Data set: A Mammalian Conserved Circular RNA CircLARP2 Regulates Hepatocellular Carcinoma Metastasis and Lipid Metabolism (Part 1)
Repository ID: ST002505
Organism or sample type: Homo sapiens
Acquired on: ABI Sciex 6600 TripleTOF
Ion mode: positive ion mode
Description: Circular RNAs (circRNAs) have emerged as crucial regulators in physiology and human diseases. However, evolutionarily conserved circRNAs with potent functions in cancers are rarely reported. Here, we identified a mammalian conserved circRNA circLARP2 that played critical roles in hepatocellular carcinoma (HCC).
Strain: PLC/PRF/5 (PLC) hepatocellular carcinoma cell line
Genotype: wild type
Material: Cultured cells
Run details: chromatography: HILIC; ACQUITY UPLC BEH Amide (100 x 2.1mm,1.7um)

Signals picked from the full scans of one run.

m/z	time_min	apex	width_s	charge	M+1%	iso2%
86.061	5.74	3.3e3	12	-	-	-
744.158	5.74	2.9e3	6	-	-	-
286.988	5.74	2.6e3	5	-	-	-
463.083	5.74	2.3e3	10	-	-	-
356.120	5.75	9.3e3	5	1	19	-
476.131	5.75	6.9e3	4	1	23	-
327.048	5.75	4.3e3	7	-	-	-
295.103	5.75	4.2e3	5	-	-	-
603.123	5.75	3.9e3	8	1	31	-
339.093	5.75	2.7e3	5	-	-	-
295.127	5.77	1.6e4	4	1	19	-
317.111	5.77	8.0e3	6	-	-	-
737.185	5.77	4.9e3	6	-	-	-
204.122	5.77	4.8e3	26	-	-	-
597.151	5.77	4.1e3	6	-	-	-
330.136	5.77	3.4e3	6	-	-	-
642.190	5.77	3.4e3	7	-	-	-
307.122	5.77	3.0e3	3	-	-	-
361.072	5.77	2.9e3	5	-	-	-
343.025	5.77	2.5e3	6	-	-	-
746.183	5.77	2.3e3	5	-	-	-
389.244	5.77	2.3e3	7	-	-	-
314.068	5.78	1.8e4	5	-	-	-
501.148	5.78	1.0e4	7	1	22	-
166.084	5.78	7.0e3	4	-	-	-
299.169	5.78	4.6e3	11	-	-	-
182.055	5.78	4.4e3	4	-	-	-
471.080	5.78	3.9e3	7	-	-	-
442.123	5.78	3.0e3	7	-	-	-
473.105	5.78	2.6e3	4	-	-	-
219.071	5.79	2.2e4	6	1	9	-
464.105	5.79	1.0e4	4	1	20	-
510.148	5.79	9.3e3	5	1	19	-
663.338	5.79	8.1e3	4	1	43	-
360.109	5.79	6.8e3	7	-	-	-
323.070	5.79	6.6e3	6	-	-	-
235.045	5.79	6.2e3	7	-	-	-
369.109	5.79	5.6e3	5	-	-	-
375.232	5.79	5.4e3	7	1	25	-
685.321	5.79	4.6e3	4	1	37	-
605.146	5.79	4.3e3	5	-	-	-
456.107	5.79	4.0e3	8	1	26	-
330.045	5.79	3.6e3	3	-	-	-
301.087	5.79	3.1e3	4	-	-	-
519.147	5.79	3.1e3	5	-	-	-
151.047	5.80	1.8e4	7	-	-	-
641.354	5.80	7.9e3	4	1	30	-
152.067	5.80	4.8e3	8	-	-	-
279.104	5.80	4.5e3	4	-	-	-
345.224	5.80	3.2e3	6	-	-	-
303.164	5.80	2.9e3	4	-	-	-
420.143	5.80	2.9e3	4	-	-	-
433.125	5.80	2.5e3	7	-	-	-
429.142	5.80	2.4e3	4	-	-	-
432.058	5.81	1.6e4	5	-	-	-
213.061	5.81	1.0e4	8	1	12	11
582.099	5.81	6.7e3	5	-	-	-
306.993	5.81	6.6e3	4	-	-	-
714.138	5.81	6.3e3	4	-	-	-
476.225	5.81	5.7e3	5	-	-	-
441.060	5.81	5.1e3	5	-	-	-
189.002	5.81	4.7e3	6	-	-	-
471.736	5.81	4.5e3	6	-	-	-
98.983	5.81	3.9e3	5	-	-	-
574.100	5.81	3.6e3	3	1	23	-
559.051	5.81	3.6e3	3	-	-	-
700.089	5.81	2.8e3	3	-	-	-
591.096	5.81	2.4e3	4	-	-	-
723.132	5.81	2.3e3	7	1	41	-
128.670	5.81	2.3e3	7	-	-	-
898.499	5.83	1.4e4	6	1	56	18
920.476	5.83	1.1e4	5	1	50	15
112.074	5.83	9.7e3	7	-	-	-
70.064	5.83	7.6e3	10	-	-	-
482.722	5.83	5.3e3	4	2	44	-
322.967	5.83	5.0e3	4	-	-	-
942.458	5.83	4.0e3	5	1	44	-
217.115	5.83	3.9e3	7	-	-	-
898.491	5.84	1.3e4	6	1	59	19
185.102	5.84	9.5e3	6	-	-	-
422.102	5.84	7.8e3	5	1	22	-
460.743	5.84	5.1e3	5	2	62	-
246.109	5.84	5.0e3	3	-	-	-
307.097	5.84	3.6e3	8	1	22	-
985.523	5.84	3.0e3	5	-	-	-
359.191	5.84	2.4e3	5	-	-	-
402.081	5.85	1.0e4	6	1	13	-
187.106	5.85	8.1e3	6	-	-	-
180.002	5.85	8.0e3	11	-	-	-
543.119	5.85	2.9e3	5	-	-	-
195.977	5.85	2.7e3	12	-	-	-
680.825	5.85	2.4e3	5	2	73	-
288.203	5.87	1.2e4	9	1	16	-
110.070	5.87	1.0e4	9	1	10	-
138.065	5.87	8.5e3	6	-	-	-
274.091	5.87	6.3e3	5	-	-	-
776.418	5.87	4.2e3	6	2	108	-
261.040	5.87	3.9e3	7	-	-	-
358.056	5.87	3.3e3	6	-	-	-
258.107	5.87	2.4e3	10	-	-	-
76.039	5.88	2.1e4	7	-	-	-
157.060	5.88	1.6e4	13	1	10	-
399.142	5.88	1.4e4	11	1	22	-
90.054	5.88	1.4e4	6	-	-	-
256.092	5.88	9.7e3	7	1	12	-
116.070	5.88	6.5e3	10	-	-	-
206.054	5.88	4.5e3	9	-	-	-
336.064	5.88	4.2e3	4	-	-	-
355.154	5.88	3.3e3	14	-	-	-
72.044	5.88	2.6e3	5	-	-	-
250.093	5.88	2.4e3	6	-	-	-
327.088	5.89	6.2e3	5	-	-	-
240.095	5.89	5.5e3	4	-	-	-
468.127	5.89	5.4e3	4	-	-	-
160.106	5.89	4.5e3	6	-	-	-
396.182	5.89	3.7e3	6	-	-	-
359.237	5.89	2.5e3	7	-	-	-
347.093	5.89	2.5e3	11	-	-	-
182.080	5.89	2.5e3	16	-	-	-
118.085	5.89	2.4e3	16	-	-	-
130.085	5.89	2.3e3	6	-	-	-
436.229	5.91	7.6e3	6	1	26	-
305.106	5.91	6.5e3	6	-	-	-
111.055	5.91	5.7e3	14	-	-	-
299.099	5.91	4.0e3	5	1	24	-
164.091	5.91	2.7e3	6	-	-	-
590.799	5.91	2.7e3	6	2	61	-
231.143	5.92	8.8e3	6	-	-	-
257.123	5.92	5.3e3	5	-	-	-
176.091	5.92	4.6e3	11	-	-	-
272.125	5.92	4.6e3	5	-	-	-
435.233	5.92	4.4e3	7	-	-	-
601.787	5.92	4.0e3	6	2	64	-
403.227	5.92	3.7e3	6	-	-	-
250.090	5.92	2.5e3	14	-	-	-
260.196	5.92	2.4e3	8	-	-	-
1048.824	5.93	2.0e4	4	2	86	-
1054.321	5.93	1.4e4	5	2	87	-
471.204	5.93	1.3e4	7	1	23	-
1048.573	5.93	1.0e4	4	2	173	-
1055.071	5.93	9.3e3	5	-	-	-
1059.816	5.93	6.2e3	4	2	92	-
1054.071	5.93	6.0e3	4	-	-	-
487.176	5.93	4.3e3	6	-	-	-
263.073	5.93	4.2e3	11	-	-	-
200.103	5.93	3.9e3	6	-	-	-
839.661	5.93	3.9e3	3	-	-	-
844.057	5.93	3.9e3	3	-	-	-
241.114	5.93	3.6e3	5	-	-	-
839.463	5.93	3.5e3	3	-	-	-
1059.562	5.93	3.4e3	4	-	-	-
451.177	5.93	3.2e3	6	1	35	-
1065.309	5.93	3.1e3	4	2	98	-
685.279	5.93	3.0e3	14	1	37	-
843.656	5.93	2.8e3	3	-	-	-
194.101	5.93	2.5e3	9	-	-	-
1058.562	5.93	2.4e3	4	2	69	-
289.083	5.93	2.3e3	3	-	-	-
1054.569	5.95	1.6e4	5	1	20	-
239.111	5.95	9.0e3	5	-	-	-
1060.069	5.95	7.5e3	5	2	65	-
227.137	5.95	4.9e3	7	-	-	-
72.080	5.95	4.4e3	16	-	-	-
266.073	5.95	4.4e3	6	-	-	-
255.085	5.95	4.4e3	5	-	-	-
1065.563	5.95	3.2e3	5	2	77	-
244.091	5.96	1.2e4	5	1	10	-
316.222	5.96	6.0e3	5	-	-	-
188.174	5.96	5.8e3	28	-	-	-
416.259	5.96	2.5e3	6	-	-	-
86.059	5.97	1.9e4	6	-	-	-
351.186	5.97	3.0e3	8	-	-	-
811.389	5.97	3.0e3	4	1	43	-
385.253	5.98	7.2e3	9	1	20	-
69.033	5.98	7.2e3	6	-	-	-
68.049	5.98	2.9e3	7	-	-	-
359.200	5.98	2.5e3	6	-	-	-
173.091	6.00	1.1e4	5	1	11	-
274.185	6.00	6.6e3	7	1	17	-
328.111	6.00	5.3e3	6	1	19	15
258.110	6.01	1.9e4	5	1	9	-
375.233	6.01	5.1e3	8	1	21	-
581.283	6.01	2.9e3	7	2	68	-
351.161	6.01	2.4e3	3	-	-	-
283.125	6.02	1.7e4	5	-	-	-
280.092	6.02	1.3e4	6	1	11	-
296.064	6.02	1.1e4	4	1	11	-
171.094	6.02	4.1e3	8	1	18	-
329.178	6.02	4.1e3	6	-	-	-
428.201	6.02	3.3e3	3	-	-	-
450.182	6.02	3.1e3	3	-	-	-
166.052	6.04	1.8e4	11	-	-	-
204.008	6.04	5.2e3	11	-	-	-
389.211	6.04	5.1e3	7	1	24	-
210.017	6.04	4.9e3	8	-	-	-
132.101	6.04	3.3e3	6	-	-	-
243.133	6.04	2.7e3	5	-	-	-
397.161	6.04	2.6e3	12	-	-	-
232.170	6.05	1.8e4	8	-	-	-
446.265	6.05	6.2e3	5	-	-	-
225.990	6.05	4.5e3	9	-	-	-
241.964	6.05	3.5e3	9	-	-	-
191.038	6.05	2.9e3	9	-	-	-
130.049	6.06	1.1e4	8	-	-	-
169.057	6.06	4.6e3	10	-	-	-
128.952	6.07	3.2e3	10	-	-	-
109.025	6.07	2.9e3	5	-	-	-
120.101	6.07	2.3e3	16	-	-	-
84.043	6.08	4.8e3	11	-	-	-
291.226	6.08	4.5e3	3	-	-	-
168.098	6.09	3.1e3	4	-	-	-
145.669	6.10	1.0e4	5	1	12	-
147.078	6.10	4.1e3	8	-	-	-
149.024	6.11	6.5e3	10	-	-	-
60.080	6.11	6.0e3	6	-	-	-
416.168	6.11	2.6e3	3	-	-	-
365.102	6.13	2.2e4	5	-	-	-
247.165	6.13	8.0e3	7	1	21	-
243.071	6.13	4.6e3	4	-	-	-
227.099	6.13	4.5e3	5	-	-	-
150.013	6.13	3.5e3	5	-	-	-
446.270	6.13	3.1e3	5	-	-	-
210.014	6.13	2.7e3	3	-	-	-
122.072	6.13	2.7e3	6	-	-	-
208.045	6.13	2.5e3	3	-	-	-
381.076	6.14	1.9e4	3	-	-	-
192.072	6.14	1.2e4	5	-	-	-
228.071	6.14	9.2e3	3	-	-	-
212.100	6.14	8.3e3	3	-	-	-
261.146	6.14	5.6e3	5	-	-	-
291.050	6.14	3.4e3	5	-	-	-
424.103	6.14	2.9e3	4	-	-	-
383.078	6.14	2.9e3	6	-	-	-
303.075	6.14	2.8e3	4	-	-	-
260.194	6.14	2.6e3	5	-	-	-
375.234	6.14	2.5e3	4	-	-	-
171.087	6.15	2.2e4	3	1	10	13
118.085	6.15	1.6e4	4	-	-	-
323.062	6.15	9.3e3	4	1	24	-
1078.546	6.15	8.5e3	3	1	59	26
385.213	6.15	5.7e3	5	-	-	-
1056.557	6.15	4.9e3	5	-	-	-
317.053	6.15	4.7e3	3	-	-	-
485.104	6.15	4.1e3	4	-	-	-
367.115	6.15	3.7e3	3	-	-	-
111.055	6.15	3.4e3	4	-	-	-
1094.519	6.15	2.6e3	4	-	-	-
109.076	6.15	2.6e3	6	-	-	-
83.060	6.15	2.4e3	4	-	-	-
150.057	6.16	1.4e4	6	-	-	-
101.059	6.16	1.1e4	4	-	-	-
156.099	6.16	6.9e3	4	-	-	-
100.075	6.16	5.2e3	3	-	-	-
1057.573	6.16	4.1e3	3	-	-	-
663.232	6.16	2.7e3	2	-	-	-
799.425	6.18	1.2e4	4	1	38	-
724.221	6.18	7.1e3	4	-	-	-
821.408	6.18	6.2e3	3	1	37	-
344.087	6.18	3.0e3	3	-	-	-
299.068	6.18	2.4e3	7	-	-	-
297.066	6.19	2.0e4	4	-	-	-
555.163	6.19	1.3e4	7	-	-	-
678.230	6.19	5.0e3	3	-	-	-
580.161	6.19	4.8e3	3	-	-	-
559.176	6.19	3.5e3	3	-	-	-
595.154	6.19	2.8e3	6	-	-	-
361.140	6.19	2.6e3	7	-	-	-
417.232	6.21	1.4e4	3	1	28	-
802.276	6.21	4.8e3	6	-	-	-
272.123	6.21	4.5e3	6	-	-	-
125.001	6.21	3.7e3	6	-	-	-
852.245	6.21	2.5e3	6	-	-	-
518.214	6.22	1.1e4	5	-	-	-
535.521	6.22	6.9e3	8	-	-	-
1029.408	6.22	6.8e3	4	-	-	-
563.189	6.22	4.5e3	7	-	-	-
251.051	6.22	4.4e3	5	-	-	-
98.984	6.22	3.6e3	6	-	-	-
199.035	6.22	3.4e3	8	-	-	-
1068.366	6.22	2.7e3	4	-	-	-
232.172	6.23	9.5e3	4	-	-	-
794.797	6.23	8.0e3	5	-	-	-
573.141	6.23	6.7e3	5	1	30	-
356.077	6.23	4.9e3	8	-	-	-
662.739	6.23	3.8e3	3	-	-	-
537.694	6.24	1.4e4	5	-	-	-
258.893	6.24	3.8e3	5	-	-	-
791.817	6.24	3.5e3	6	1	67	-
103.789	6.24	3.3e3	3	-	-	-
310.113	6.25	3.6e3	4	-	-	-
664.213	6.25	3.2e3	5	-	-	-
441.170	6.25	3.1e3	4	-	-	-
259.312	6.25	2.6e3	6	-	-	-
813.265	6.25	2.4e3	6	-	-	-
889.159	6.25	2.3e3	6	-	-	-
555.169	6.26	1.2e4	6	-	-	-
292.105	6.26	5.8e3	6	-	-	-
570.200	6.26	5.1e3	3	-	-	-
807.219	6.26	4.4e3	6	-	-	-
849.279	6.26	3.7e3	3	-	-	-
441.176	6.26	2.8e3	7	-	-	-
274.091	6.27	9.2e3	6	-	-	-
162.075	6.27	7.9e3	4	-	-	-
611.176	6.27	5.5e3	6	-	-	-
168.073	6.27	3.4e3	13	-	-	-
284.102	6.28	1.8e4	3	-	-	-
313.100	6.28	1.6e4	4	-	-	-
528.135	6.28	7.2e3	4	1	23	-
545.175	6.28	6.9e3	3	-	-	-
274.087	6.28	6.8e3	6	-	-	-
162.109	6.28	6.4e3	4	-	-	-
265.110	6.28	5.9e3	17	-	-	-
332.096	6.28	5.2e3	10	-	-	-
302.074	6.28	4.3e3	5	-	-	-
407.108	6.28	3.9e3	6	-	-	-
868.279	6.28	3.9e3	6	-	-	-
1108.613	6.28	2.6e3	4	-	-	-
550.114	6.29	6.4e3	6	-	-	-
74.059	6.29	5.7e3	19	-	-	-
421.128	6.29	4.4e3	4	-	-	-
293.014	6.29	3.9e3	5	-	-	-
429.240	6.29	3.7e3	5	-	-	-
714.244	6.29	3.2e3	7	-	-	-
556.168	6.29	2.9e3	7	-	-	-
622.163	6.29	2.7e3	3	-	-	-
595.145	6.29	2.5e3	5	-	-	-
168.078	6.29	2.4e3	8	-	-	-
288.225	6.30	5.2e3	5	-	-	-
459.278	6.30	5.1e3	4	-	-	-
612.188	6.30	4.9e3	3	-	-	-
697.354	6.30	4.3e3	19	-	-	-
432.215	6.30	3.6e3	5	-	-	-
261.141	6.30	3.2e3	5	-	-	-
299.072	6.30	2.9e3	5	-	-	-
295.152	6.30	2.6e3	9	-	-	-
333.102	6.32	1.8e4	5	1	24	-
285.154	6.32	1.6e4	7	-	-	-
271.036	6.32	1.6e4	6	1	11	-
375.195	6.32	1.5e4	5	-	-	-
802.743	6.32	1.1e4	3	-	-	-
162.111	6.32	7.3e3	24	-	-	-
106.048	6.32	4.8e3	8	-	-	-
471.148	6.32	3.8e3	5	-	-	-
632.151	6.32	3.4e3	4	-	-	-
568.307	6.32	3.3e3	3	-	-	-
287.006	6.32	2.5e3	5	-	-	-
159.075	6.33	9.1e3	8	-	-	-
236.991	6.33	8.5e3	3	-	-	-
477.167	6.33	8.4e3	5	-	-	-
182.080	6.33	7.6e3	7	-	-	-
986.446	6.33	5.7e3	5	-	-	-
304.157	6.33	5.4e3	5	-	-	-
646.331	6.33	4.8e3	7	2	55	-
824.050	6.33	4.7e3	3	3	120	-
72.080	6.33	4.2e3	57	-	-	-
166.051	6.33	4.2e3	10	-	-	-
105.108	6.33	4.1e3	3	-	-	-
471.158	6.33	3.5e3	5	-	-	-
417.075	6.33	3.1e3	5	-	-	-
660.163	6.33	3.0e3	5	-	-	-
809.397	6.33	2.9e3	7	3	108	-
270.112	6.33	2.5e3	11	-	-	-
483.109	6.34	1.5e4	3	1	20	-
646.145	6.34	8.7e3	5	1	31	41
338.098	6.34	8.1e3	6	-	-	-
473.114	6.34	7.4e3	5	-	-	-
279.224	6.34	7.3e3	3	-	-	-
118.086	6.34	6.2e3	6	-	-	-
802.070	6.34	5.0e3	4	3	157	-
658.348	6.34	4.9e3	4	2	82	-
211.143	6.34	4.6e3	9	-	-	-
669.337	6.34	4.6e3	3	-	-	-
227.111	6.34	4.0e3	11	-	-	-
385.127	6.34	3.8e3	19	-	-	-
274.184	6.34	3.8e3	7	-	-	-
419.032	6.34	3.8e3	4	-	-	-
222.024	6.34	3.4e3	5	-	-	-
986.787	6.34	3.3e3	4	-	-	-
601.812	6.34	2.8e3	5	-	-	-
212.100	6.34	2.4e3	5	-	-	-
341.098	6.34	2.3e3	4	-	-	-
403.060	6.35	2.0e4	4	-	-	-
383.114	6.35	1.7e4	5	-	-	-
244.129	6.35	1.1e4	5	-	-	-
132.075	6.35	7.5e3	50	-	-	-
262.130	6.35	6.7e3	3	-	-	-
176.102	6.35	4.9e3	8	-	-	-
354.072	6.35	4.3e3	4	-	-	-
803.075	6.35	4.2e3	7	-	-	-
566.095	6.35	4.1e3	3	-	-	-
371.058	6.35	3.3e3	13	-	-	-
602.057	6.35	2.7e3	4	2	52	-
257.122	6.35	2.5e3	8	-	-	-
192.072	6.36	2.1e4	8	1	11	-
269.110	6.36	1.7e4	6	-	-	-
405.019	6.36	1.5e4	3	1	18	50
405.056	6.36	1.1e4	5	1	18	-
200.039	6.36	7.7e3	5	-	-	-
293.081	6.36	7.5e3	6	-	-	-
157.060	6.36	7.0e3	6	-	-	-
